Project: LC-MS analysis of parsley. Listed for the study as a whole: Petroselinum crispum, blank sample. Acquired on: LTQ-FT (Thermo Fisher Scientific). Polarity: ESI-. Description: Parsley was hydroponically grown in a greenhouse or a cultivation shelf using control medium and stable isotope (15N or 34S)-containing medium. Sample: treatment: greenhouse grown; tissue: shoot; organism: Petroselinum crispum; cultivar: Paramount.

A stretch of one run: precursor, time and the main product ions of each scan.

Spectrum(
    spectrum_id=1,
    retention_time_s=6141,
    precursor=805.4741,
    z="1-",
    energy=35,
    mz_array=np.array([333.3762,421.3800,454.9593,474.0516,511.4814,605.8678,631.8945,633.6719,658.9813,663.4005,713.4528,715.4986,717.6536,718.8243,719.5554,724.7488,725.5945,730.2186,730.8486,741.5630,742.8293,743.9847,745.0240,745.7675,747.1451,747.8123,758.5862,759.4692,760.7446,761.6835,769.0873,777.3671,784.9243,786.1710,786.7957,787.7532]),
    intensity_array=np.array([3,4,2,2,4,6,3,4,5,3,6,2,3,4,3,3,6,4,4,4,7,7,9,13,8,6,22,100,20,9,3,6,4,17,26,43])
)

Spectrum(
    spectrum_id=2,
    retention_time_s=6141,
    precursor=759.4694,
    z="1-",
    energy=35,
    mz_array=np.array([253.1504,273.3043,291.3127,413.2926,427.4247,484.9484,509.2634,523.5795,527.1498,674.8976,695.1200,701.9692,702.6435,703.7724,704.7333,712.4426,713.6014,714.9523,715.8466,738.8605,740.7742,741.7859]),
    intensity_array=np.array([2,4,100,4,4,4,30,3,28,3,3,4,7,3,4,20,13,10,8,3,4,6])
)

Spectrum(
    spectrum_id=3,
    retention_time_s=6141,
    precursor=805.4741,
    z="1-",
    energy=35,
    mz_array=np.array([480.7787,549.4131,643.9047,660.6344,661.5731,673.7719,676.6655,690.6928,701.5074,713.8796,715.5881,717.4898,718.6321,726.2300,729.6148,731.9249,732.7275,735.7612,743.8380,744.9791,745.8124,746.8514,747.8702,748.9792,759.6863,760.4344,761.8614,762.6755,764.4979,767.2413,769.8604,774.3372,778.1973,786.1050,787.6282,788.6907]),
    intensity_array=np.array([6,6,4,8,4,4,9,10,4,6,5,5,9,6,7,6,6,5,21,14,26,11,24,5,49,93,19,9,7,6,5,5,4,10,100,53])
)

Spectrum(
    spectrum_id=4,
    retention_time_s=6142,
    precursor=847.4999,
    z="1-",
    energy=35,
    mz_array=np.array([683.4710,701.4227,829.6260]),
    intensity_array=np.array([6,100,4])
)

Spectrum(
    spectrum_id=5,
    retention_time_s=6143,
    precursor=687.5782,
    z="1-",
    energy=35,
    mz_array=np.array([527.0716,607.4610,627.5204,641.6423,643.5720,669.5913,671.5687]),
    intensity_array=np.array([2,3,2,100,4,9,4])
)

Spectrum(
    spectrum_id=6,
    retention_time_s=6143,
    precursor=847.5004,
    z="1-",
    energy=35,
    mz_array=np.array([683.5702,701.4466,829.8398]),
    intensity_array=np.array([6,100,3])
)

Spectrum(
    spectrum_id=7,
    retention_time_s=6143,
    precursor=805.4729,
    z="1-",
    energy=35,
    mz_array=np.array([491.6636,521.4067,579.5359,595.1251,608.8538,621.4354,635.2372,652.4393,655.2272,656.0991,674.9632,687.7465,699.5460,701.9337,715.6019,718.6207,727.6176,731.5499,743.5165,744.7841,745.8570,746.9062,747.7780,748.7560,759.7802,760.4585,761.7500,762.6462,769.8981,770.7656,776.8491,778.1801,785.8739,787.1316,787.8350,788.7744]),
    intensity_array=np.array([4,7,10,7,6,5,8,4,5,9,4,5,4,8,4,5,6,15,27,13,48,5,7,5,17,74,30,22,7,6,4,5,6,35,100,43])
)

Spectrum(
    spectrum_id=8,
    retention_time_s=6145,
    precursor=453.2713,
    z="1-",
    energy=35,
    mz_array=np.array([391.3455,393.4661,395.3732,407.3191,408.4526,409.4406,434.7636,435.4127]),
    intensity_array=np.array([11,2,4,100,2,6,5,15])
)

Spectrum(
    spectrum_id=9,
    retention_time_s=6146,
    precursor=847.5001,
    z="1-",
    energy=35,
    mz_array=np.array([683.5323,701.5685,829.8008]),
    intensity_array=np.array([9,100,7])
)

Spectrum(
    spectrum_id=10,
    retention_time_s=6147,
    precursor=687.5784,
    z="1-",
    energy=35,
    mz_array=np.array([305.6857,323.3589,347.3609,367.2988,371.2034,409.3425,434.5041,467.1505,487.4118,491.3986,531.3275,559.6611,577.7413,579.2288,591.7400,601.6151,605.1648,609.5920,615.6523,624.9631,627.6283,628.5567,629.4482,631.4271,633.5612,643.1879,643.9078,645.6071,646.6684,647.8197,653.2783,661.5716,668.8745,669.9590,671.6214,673.0183]),
    intensity_array=np.array([4,6,7,9,5,6,5,5,7,7,5,5,12,4,13,8,12,4,5,4,19,6,14,11,6,36,55,89,5,6,19,10,4,4,100,10])
)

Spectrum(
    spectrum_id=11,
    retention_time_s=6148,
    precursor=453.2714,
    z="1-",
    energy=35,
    mz_array=np.array([391.4239,393.4433,395.4455,407.2946,434.8377]),
    intensity_array=np.array([13,3,5,100,8])
)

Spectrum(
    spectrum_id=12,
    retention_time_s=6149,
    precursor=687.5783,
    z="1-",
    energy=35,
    mz_array=np.array([276.9616,345.0413,409.4000,435.2545,439.3764,452.9439,473.3160,537.1573,570.1089,577.4042,587.5696,589.2379,591.7852,599.4394,601.6543,605.1129,617.5993,619.5382,621.7454,627.4834,629.4335,631.5519,633.9872,642.9324,643.7229,644.9180,645.8447,647.5574,653.3615,655.5235,657.2756,659.2343,661.5158,669.1695,671.6826,672.7197]),
    intensity_array=np.array([12,7,6,6,13,6,8,8,13,6,10,7,10,7,10,35,6,7,8,37,25,8,18,36,87,17,74,6,12,7,6,6,15,10,100,8])
)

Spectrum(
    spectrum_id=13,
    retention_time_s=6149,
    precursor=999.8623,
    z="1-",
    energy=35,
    mz_array=np.array([393.2763,402.9574,467.4760,645.6710,736.8990,737.5819,762.4532,801.7720,814.0555,815.8379,854.4276,885.9357,936.0343,940.0922,947.9231,957.3032,981.8057,983.2814,984.2410,985.1267]),
    intensity_array=np.array([25,20,22,30,14,9,25,9,9,21,36,44,8,25,23,23,15,39,100,26])
)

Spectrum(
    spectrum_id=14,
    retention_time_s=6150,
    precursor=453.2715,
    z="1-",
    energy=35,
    mz_array=np.array([393.3311,395.3572,407.2884,409.3787,434.7929,435.4613]),
    intensity_array=np.array([3,4,100,9,4,19])
)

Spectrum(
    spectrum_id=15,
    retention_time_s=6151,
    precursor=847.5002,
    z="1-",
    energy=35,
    mz_array=np.array([683.5054,684.5558,701.5063,702.4677,829.6186,830.5434]),
    intensity_array=np.array([3,7,40,100,4,3])
)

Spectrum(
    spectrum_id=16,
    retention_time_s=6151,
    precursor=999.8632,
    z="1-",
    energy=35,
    mz_array=np.array([375.2485,531.6451,560.4633,575.4500,591.5719,667.3198,670.4423,749.9229,753.7750,757.2466,817.5172,853.5029,861.5238,869.8246,871.5393,889.8674,901.5070,920.5730,937.8661,940.7666,941.7224,943.7720,958.0986,982.0295,983.1228,984.0061,993.8199]),
    intensity_array=np.array([19,11,44,15,9,17,22,8,14,17,15,12,14,8,13,16,10,12,20,23,11,19,64,21,100,78,14])
)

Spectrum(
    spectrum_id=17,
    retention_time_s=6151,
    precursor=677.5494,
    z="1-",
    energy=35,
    mz_array=np.array([465.6838,477.7545,493.4437,507.4836,525.4135,533.1126,543.2646,551.3760,561.5648,563.2941,565.1277,575.6766,577.4874,579.5526,581.9629,591.4382,593.0062,604.5610,605.4880,612.9645,616.6928,617.7004,619.4186,620.9664,621.6774,632.7918,633.4984,635.0369,635.7994,642.7450,643.4158,649.6057,650.9341,658.5927,660.7423,661.6486]),
    intensity_array=np.array([4,3,4,4,7,3,4,4,4,8,5,6,5,5,3,13,12,4,12,4,19,26,31,8,15,8,5,39,10,5,7,7,3,4,52,100])
)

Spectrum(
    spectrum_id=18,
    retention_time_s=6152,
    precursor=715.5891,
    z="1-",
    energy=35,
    mz_array=np.array([461.3405,699.6170]),
    intensity_array=np.array([40,100])
)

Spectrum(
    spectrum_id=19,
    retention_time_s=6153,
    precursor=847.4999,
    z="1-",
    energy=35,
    mz_array=np.array([683.5804,684.5319,701.5032,702.5195,829.7179,830.5641]),
    intensity_array=np.array([3,6,54,100,4,3])
)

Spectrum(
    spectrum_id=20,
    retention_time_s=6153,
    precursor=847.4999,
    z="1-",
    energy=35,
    mz_array=np.array([277.2034,289.3125,525.1699,557.0631,595.3463,675.4591,684.5759,685.6094,701.4607,702.5738,703.5548,785.1076,789.1910,789.8671,803.2775,805.6387,829.0076,830.6428,831.5720,833.5566]),
    intensity_array=np.array([3,5,2,4,3,2,3,4,15,81,100,3,4,5,11,2,2,6,13,6])
)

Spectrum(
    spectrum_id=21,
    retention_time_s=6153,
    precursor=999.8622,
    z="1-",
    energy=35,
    mz_array=np.array([447.4986,553.8434,641.9799,737.2871,746.5250,756.5516,762.0740,803.5742,838.7734,843.7863,857.7070,883.7500,903.3527,913.5142,921.7295,957.2148,957.9690,959.8972,967.2739,983.6488,984.5140,997.8571]),
    intensity_array=np.array([15,12,7,8,8,22,7,6,15,22,10,6,34,27,24,5,13,12,13,100,49,31])
)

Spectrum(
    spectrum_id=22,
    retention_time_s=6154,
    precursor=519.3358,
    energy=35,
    mz_array=np.array([265.1366,266.1525,385.2919,463.4688,465.4096,475.3323,476.3652,477.4761,501.3823,502.4136,503.3282,504.4529]),
    intensity_array=np.array([13,2,14,2,3,38,11,2,100,36,43,15])
)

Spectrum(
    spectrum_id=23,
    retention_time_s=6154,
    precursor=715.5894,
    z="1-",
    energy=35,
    mz_array=np.array([461.3992,699.5739]),
    intensity_array=np.array([45,100])
)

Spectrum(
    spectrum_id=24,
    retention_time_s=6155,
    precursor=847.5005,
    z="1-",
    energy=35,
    mz_array=np.array([683.5170,684.5548,701.6616,702.5091,829.5590,830.6608]),
    intensity_array=np.array([5,10,77,100,4,4])
)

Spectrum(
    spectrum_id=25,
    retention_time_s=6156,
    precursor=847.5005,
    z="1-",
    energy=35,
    mz_array=np.array([289.1867,556.8940,685.4813,701.7271,702.5322,703.4825,754.7512,785.1582,790.6896,803.1995,805.8766,830.7670,831.8149,833.6103]),
    intensity_array=np.array([6,2,10,22,54,100,2,3,2,10,3,8,8,8])
)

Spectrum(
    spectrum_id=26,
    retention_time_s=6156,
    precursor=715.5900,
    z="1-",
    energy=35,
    mz_array=np.array([461.3608,699.6115]),
    intensity_array=np.array([39,100])
)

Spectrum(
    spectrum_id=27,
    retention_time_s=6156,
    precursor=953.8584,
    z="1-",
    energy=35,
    mz_array=np.array([699.6677,937.8337]),
    intensity_array=np.array([100,89])
)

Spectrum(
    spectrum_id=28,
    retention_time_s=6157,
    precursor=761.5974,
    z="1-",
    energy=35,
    mz_array=np.array([253.1140,305.3365,395.1895,423.5019,489.4822,493.3544,495.4178,507.2495,508.3148,591.5936,593.6112,617.3120,629.8972,643.7048,647.2844,655.2551,659.5734,661.3976,675.2532,681.8267,684.1508,687.7645,693.1339,699.8812,701.7958,703.7880,715.5880,717.6608,725.7736,727.5982,733.4001,740.9691,743.6189,744.5093,745.7519,746.5662]),
    intensity_array=np.array([5,3,3,3,3,4,5,30,13,3,5,7,4,3,2,4,4,2,5,10,2,3,2,21,10,10,23,27,19,8,2,5,100,9,14,21])
)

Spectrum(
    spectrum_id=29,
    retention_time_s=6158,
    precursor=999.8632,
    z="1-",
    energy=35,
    mz_array=np.array([459.0695,489.2585,525.3646,579.5106,615.6447,674.1538,685.0283,747.5601,785.9570,813.2416,912.7891,923.4211,937.8395,942.0112,955.8256,971.9216,981.8159,982.6614,984.4880,995.7677]),
    intensity_array=np.array([12,4,25,4,17,3,6,9,4,4,12,7,4,9,4,21,100,79,19,4])
)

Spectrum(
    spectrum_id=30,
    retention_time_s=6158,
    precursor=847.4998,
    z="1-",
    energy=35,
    mz_array=np.array([277.2521,289.2064,307.2088,379.2855,415.4081,525.1058,684.6534,685.4738,701.4869,702.5573,703.4793,732.6271,770.8763,785.2935,787.6625,789.4785,790.4363,791.8341,803.2630,804.7146,805.7869,829.1697,830.7728,831.7603,833.4463]),
    intensity_array=np.array([7,8,3,3,3,3,4,7,14,72,100,2,2,10,4,5,3,2,13,2,3,3,14,19,8])
)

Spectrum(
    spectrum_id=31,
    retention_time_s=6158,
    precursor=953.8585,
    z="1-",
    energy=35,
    mz_array=np.array([699.6154,937.8611]),
    intensity_array=np.array([85,100])
)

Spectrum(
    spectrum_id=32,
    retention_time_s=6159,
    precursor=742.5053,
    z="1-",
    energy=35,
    mz_array=np.array([411.7227,412.3323,723.4625,724.5794]),
    intensity_array=np.array([9,100,3,10])
)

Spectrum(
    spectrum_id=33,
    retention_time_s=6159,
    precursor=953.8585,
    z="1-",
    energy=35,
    mz_array=np.array([699.7693,700.7455,938.8037,939.4553]),
    intensity_array=np.array([27,63,100,2])
)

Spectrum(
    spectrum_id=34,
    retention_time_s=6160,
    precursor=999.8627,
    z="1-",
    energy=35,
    mz_array=np.array([610.5366,665.7180,668.6686,729.5786,746.6374,829.8318,884.1589,915.6869,936.9296,938.5901,943.4415,955.6239,957.7656,965.3522,980.3396,981.6238,982.4250,983.1041,999.8568]),
    intensity_array=np.array([8,13,4,5,3,4,5,13,2,3,4,20,5,11,4,42,94,5,100])
)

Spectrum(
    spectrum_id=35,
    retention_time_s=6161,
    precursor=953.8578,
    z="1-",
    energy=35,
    mz_array=np.array([699.6865,937.2504,937.9273]),
    intensity_array=np.array([75,5,100])
)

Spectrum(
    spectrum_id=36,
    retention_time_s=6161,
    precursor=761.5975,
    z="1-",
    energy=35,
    mz_array=np.array([507.4031,508.3259,519.4705,538.0088,549.5511,563.4341,591.5086,601.6505,631.6272,633.2585,655.4756,657.9122,673.5287,674.5079,675.3084,676.9420,681.6985,689.4023,698.3005,699.8104,701.5121,703.5057,704.1503,705.3459,715.6881,717.8011,719.4847,721.1078,725.4306,733.1351,740.9299,742.2198,743.5842,744.6811,745.4512,746.4913]),
    intensity_array=np.array([22,10,4,4,5,7,4,3,5,4,6,6,6,5,4,5,4,3,4,17,21,22,8,4,26,47,8,6,18,5,9,11,100,21,30,25])
)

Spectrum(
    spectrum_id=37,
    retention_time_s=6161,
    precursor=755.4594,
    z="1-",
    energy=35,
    mz_array=np.array([353.3849,405.2436,465.5427,493.4138,566.8250,651.3395,655.3159,667.2434,679.1151,685.4437,692.6370,694.5519,695.4034,697.1212,700.9038,701.6685,709.2209,711.2222,717.8168,718.7866,719.5253,721.5318,734.9954,736.6334,737.6088,739.9146,740.8075]),
    intensity_array=np.array([2,3,3,2,2,5,3,2,2,2,3,3,6,4,8,100,10,9,4,3,3,4,3,4,13,5,3])
)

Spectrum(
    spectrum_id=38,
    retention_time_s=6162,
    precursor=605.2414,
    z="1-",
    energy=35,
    mz_array=np.array([269.1551,473.1644,529.2310,545.3043,561.2687,563.1613,573.0371,587.4978]),
    intensity_array=np.array([12,4,100,6,8,9,28,6])
)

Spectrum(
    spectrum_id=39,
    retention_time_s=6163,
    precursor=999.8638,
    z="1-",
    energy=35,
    mz_array=np.array([521.7968,605.1831,608.9587,612.4458,697.9115,732.4108,751.5922,783.3755,855.8696,910.2966,920.4425,937.7457,939.7050,942.4240,955.8246,956.5165,981.9323,982.5981,983.6969]),
    intensity_array=np.array([9,9,12,4,8,5,5,3,14,3,4,7,10,9,51,5,100,3,21])
)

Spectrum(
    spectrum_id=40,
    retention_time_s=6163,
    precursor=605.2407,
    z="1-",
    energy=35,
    mz_array=np.array([269.0496,473.1243,529.2411,545.2048,561.3278,563.1650,573.0740,587.5692]),
    intensity_array=np.array([10,4,100,6,8,6,27,5])
)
